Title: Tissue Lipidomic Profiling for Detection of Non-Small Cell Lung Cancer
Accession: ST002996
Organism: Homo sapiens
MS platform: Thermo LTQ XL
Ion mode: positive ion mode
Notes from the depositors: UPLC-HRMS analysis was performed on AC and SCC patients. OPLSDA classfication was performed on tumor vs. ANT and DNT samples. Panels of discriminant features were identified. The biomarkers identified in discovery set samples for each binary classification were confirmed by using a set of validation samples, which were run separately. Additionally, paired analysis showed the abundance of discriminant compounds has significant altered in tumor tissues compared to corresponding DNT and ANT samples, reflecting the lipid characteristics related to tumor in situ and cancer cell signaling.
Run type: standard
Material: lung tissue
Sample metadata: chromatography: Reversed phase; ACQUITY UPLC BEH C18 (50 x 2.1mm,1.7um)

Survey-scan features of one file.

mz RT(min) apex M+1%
188.1282 17.42 1.3e5 -
146.0812 17.43 2.0e5 -
292.1277 17.43 1.6e5 -
357.2327 17.45 2.5e5 -
202.0686 17.45 2.3e5 -
797.7424 17.45 2.1e5 -
698.2547 17.45 2.1e5 -
124.0867 17.45 2.0e5 -
123.0802 17.45 1.9e5 -
270.2428 17.45 1.9e5 -
135.0805 17.45 1.7e5 -
866.8166 17.45 1.7e5 -
526.8349 17.47 2.1e5 -
380.3371 17.47 1.7e5 -
332.3315 17.47 1.4e5 -
242.2841 17.49 1.6e5 -
210.0840 17.49 1.3e5 -
737.5467 17.53 2.9e5 -
723.5076 17.53 2.6e5 -
1006.9729 17.53 2.1e5 -
593.3753 17.53 1.8e5 -
369.3522 17.53 1.7e5 -
124.0759 17.53 1.6e5 -
365.2970 17.55 2.4e5 -
902.8154 17.55 2.3e5 -
877.8042 17.55 1.6e5 -
230.1751 17.55 1.5e5 -
929.8228 17.55 1.4e5 -
445.4006 17.55 1.4e5 -
759.1637 17.57 1.7e5 -
234.1336 17.57 1.6e5 -
334.2356 17.57 1.5e5 -
887.7929 17.57 1.4e5 -
268.2271 17.59 2.0e5 -
163.1328 17.59 1.9e5 -
820.7385 17.59 1.8e5 -
364.9197 17.61 2.3e5 -
406.3013 17.61 2.0e5 -
283.2631 17.61 2.0e5 -
474.3033 17.61 1.8e5 -
